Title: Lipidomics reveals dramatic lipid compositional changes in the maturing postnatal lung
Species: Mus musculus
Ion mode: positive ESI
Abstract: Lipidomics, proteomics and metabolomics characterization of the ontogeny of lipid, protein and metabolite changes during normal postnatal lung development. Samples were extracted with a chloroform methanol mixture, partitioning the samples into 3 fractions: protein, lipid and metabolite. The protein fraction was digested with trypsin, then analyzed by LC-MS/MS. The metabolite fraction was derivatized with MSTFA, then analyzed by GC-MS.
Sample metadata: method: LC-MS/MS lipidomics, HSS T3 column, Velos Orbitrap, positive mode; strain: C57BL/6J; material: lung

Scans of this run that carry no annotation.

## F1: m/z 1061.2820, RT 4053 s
508.1118 34
506.0758 33
433.0790 38
431.0380 42
359.0837 51
357.9776 75
356.9960 100
355.9817 51
355.0023 32
282.9642 48

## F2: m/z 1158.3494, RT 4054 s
830.2140 25
509.3425 24
508.3945 42
506.3820 52
386.0128 29
356.0584 39
355.0104 38
311.0626 79
281.0794 25
237.0438 100

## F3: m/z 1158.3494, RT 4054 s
607.2477 32
508.4583 25
506.3041 37
459.1466 27
429.1120 31
371.0568 29
355.1398 35
340.9753 24
311.0435 58
237.0107 100

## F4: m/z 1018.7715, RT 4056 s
1001.7500 75
983.7806 7
699.5261 47
697.5254 42
696.5329 22
673.5140 100
672.5425 39
671.4771 43
387.3138 8
385.2366 8

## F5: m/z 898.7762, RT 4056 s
670.4771 9
620.4683 10
618.4493 11
568.4320 6
546.4529 7
519.4318 6
186.0757 6
185.0752 15
184.0717 74
100.1114 100

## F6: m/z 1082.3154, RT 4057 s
1065.0062 28
1051.7272 6
1024.9342 17
1023.8834 14
1022.9258 6
561.7040 8
523.3781 9
507.4283 18
506.4298 100
415.9530 7

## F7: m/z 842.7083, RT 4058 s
825.6656 100
625.5342 22
599.5164 14
569.4535 8
547.5552 7
545.4642 23
519.4581 8
497.4552 50
496.4615 68
495.5052 29

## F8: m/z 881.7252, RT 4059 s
864.7225 100
863.7317 14
740.6047 43
625.4550 8
600.5417 10
599.5818 8
598.5176 7
586.5280 10
584.5143 13
535.6780 7

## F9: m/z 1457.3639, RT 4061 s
1410.9025 11
1410.2251 12
1409.1577 100
1398.4202 10
1194.0983 8
904.9872 6
607.1191 8
475.9249 11
461.0405 7
343.0818 11

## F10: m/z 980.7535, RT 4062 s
963.7936 60
948.8014 8
945.7183 5
683.5320 21
647.5390 41
635.5155 100
503.1667 9
429.1461 7
337.2333 15
281.0947 9

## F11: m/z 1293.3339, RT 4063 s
1261.3055 41
978.3265 52
905.1949 57
830.5388 42
683.1560 47
607.4222 38
459.2236 37
429.0619 74
355.0233 100
310.9837 66

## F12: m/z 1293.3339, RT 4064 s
977.6907 33
607.3126 72
520.1124 36
503.3430 52
459.0782 35
445.0587 51
355.1646 100
312.1350 35
310.9771 45
281.0540 50
